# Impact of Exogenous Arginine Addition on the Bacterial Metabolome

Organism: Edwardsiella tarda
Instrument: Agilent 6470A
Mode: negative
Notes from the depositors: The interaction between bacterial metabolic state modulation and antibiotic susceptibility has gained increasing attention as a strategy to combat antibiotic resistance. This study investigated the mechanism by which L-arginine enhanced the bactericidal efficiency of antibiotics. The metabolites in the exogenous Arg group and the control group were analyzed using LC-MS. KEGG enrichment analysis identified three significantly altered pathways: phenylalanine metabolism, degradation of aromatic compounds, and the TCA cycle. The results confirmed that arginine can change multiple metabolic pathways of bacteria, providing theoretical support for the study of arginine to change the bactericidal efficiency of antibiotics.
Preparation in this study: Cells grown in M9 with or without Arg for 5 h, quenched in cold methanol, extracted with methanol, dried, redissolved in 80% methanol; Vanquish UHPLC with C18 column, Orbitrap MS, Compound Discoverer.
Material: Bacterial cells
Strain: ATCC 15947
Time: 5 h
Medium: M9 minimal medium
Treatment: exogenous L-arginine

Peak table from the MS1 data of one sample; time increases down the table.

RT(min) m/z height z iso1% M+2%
1.78 212.910 3.7e6 - - -
1.79 248.960 1.1e7 1 4 -
1.81 112.991 7.7e6 - - -
1.81 239.902 3.5e6 - - -
1.82 285.908 4.8e6 - - -
1.83 112.963 6.1e6 - - -
1.87 113.008 4.1e6 - - -
1.88 112.981 4.0e6 - - -
1.90 197.807 4.2e6 - - -
1.90 195.810 3.3e6 - - -
1.98 221.946 3.6e6 - - -
2.05 113.023 3.5e6 1 6 -
2.09 116.927 5.4e7 - - -
2.15 112.985 8.7e7 - - -
2.15 116.927 5.5e7 1 0 -
2.22 128.034 7.2e6 1 6 -
2.27 116.927 5.2e7 - - -
2.39 112.985 4.5e7 - - -
2.40 116.927 5.0e7 1 0 -
2.56 116.927 4.9e7 - - -
2.63 117.018 3.6e6 1 5 -
2.73 116.927 4.7e7 - - -
2.77 116.927 4.7e7 1 0 -
3.00 134.864 3.3e6 - - -
3.14 116.927 4.3e7 - - -
3.28 116.927 4.2e7 - - -
3.56 116.927 4.0e7 - - -
3.65 116.928 3.8e7 - - -
4.04 116.927 3.9e7 - - -
4.06 105.018 3.4e6 - - -
4.16 116.927 3.8e7 - - -
4.29 116.927 3.8e7 1 0 -
4.42 116.928 3.6e7 - - -
4.47 116.927 3.6e7 - - -
4.53 116.927 3.5e7 1 0 -
4.60 207.836 6.2e6 - - -
4.61 205.839 6.6e6 - - -
4.72 116.927 3.3e7 - - -
4.74 127.014 5.1e6 - - -
4.77 112.985 2.8e7 - - -
4.88 513.593 8.3e6 2 43 -
4.88 1029.792 4.1e6 2 85 -
4.88 1110.819 3.2e6 2 94 -
4.89 918.280 1.3e7 2 76 -
4.89 999.307 8.0e6 2 86 -
4.89 867.739 7.9e6 2 69 -
4.89 948.766 6.4e6 2 78 -
4.89 1080.334 5.2e6 2 92 -
4.89 786.712 4.6e6 2 65 -
4.90 756.229 5.2e7 2 68 -
4.90 837.254 2.3e7 2 69 -
4.90 790.220 3.9e6 2 66 -
4.92 675.201 3.0e7 2 57 -
4.92 594.172 6.1e6 2 48 -
4.92 1351.407 5.2e6 1 59 22
4.92 1189.354 4.6e6 1 49 21
4.92 394.125 3.5e6 1 16 -
4.92 732.260 3.4e6 1 35 10
4.93 619.237 5.9e6 1 30 8
4.93 274.093 4.3e6 1 11 -
4.95 523.169 3.0e7 1 25 5
4.95 477.172 4.6e6 1 20 6
4.95 887.262 3.3e6 2 82 -
4.96 806.235 4.7e6 2 67 -
4.96 545.150 3.4e6 1 27 -
4.97 1192.436 2.2e7 2 112 -
4.97 1203.426 3.6e6 2 119 -
4.97 647.232 3.2e6 1 31 8
4.97 665.243 3.2e6 1 33 -
5.00 730.245 1.6e7 1 37 -
5.00 134.883 4.7e6 - - -
5.04 1213.445 2.7e8 2 110 -
5.04 1224.429 3.1e7 2 114 -
5.04 134.883 1.2e7 - - -
5.04 134.828 1.2e7 - - -
5.04 134.939 7.9e6 - - -
5.04 134.995 3.7e6 - - -
5.05 1235.419 5.2e6 2 110 -
5.07 529.606 5.4e6 2 46 -
5.08 920.376 8.4e6 1 47 13
5.09 717.296 1.0e7 1 35 9
5.09 179.034 6.6e6 1 10 -
5.09 336.095 4.5e6 1 14 -
5.11 354.106 1.9e7 1 14 2
5.14 403.556 2.0e7 2 29 -
5.14 267.110 4.3e6 1 11 -
5.17 728.155 2.1e7 1 28 9
5.17 368.121 5.0e6 1 15 -
5.17 505.109 3.2e6 1 19 -
5.19 784.152 3.3e6 1 33 8
5.20 474.173 4.6e6 1 22 5
5.22 161.045 4.5e6 1 7 -
5.23 236.079 3.6e6 1 9 -
5.25 151.039 5.4e6 1 8 -
5.28 430.011 1.0e7 2 30 -
5.28 368.121 9.0e6 1 16 -
5.28 415.535 6.8e6 2 30 -
5.29 176.038 4.7e6 1 7 -
5.30 181.050 1.0e7 1 9 -
5.30 145.050 6.0e6 1 7 -
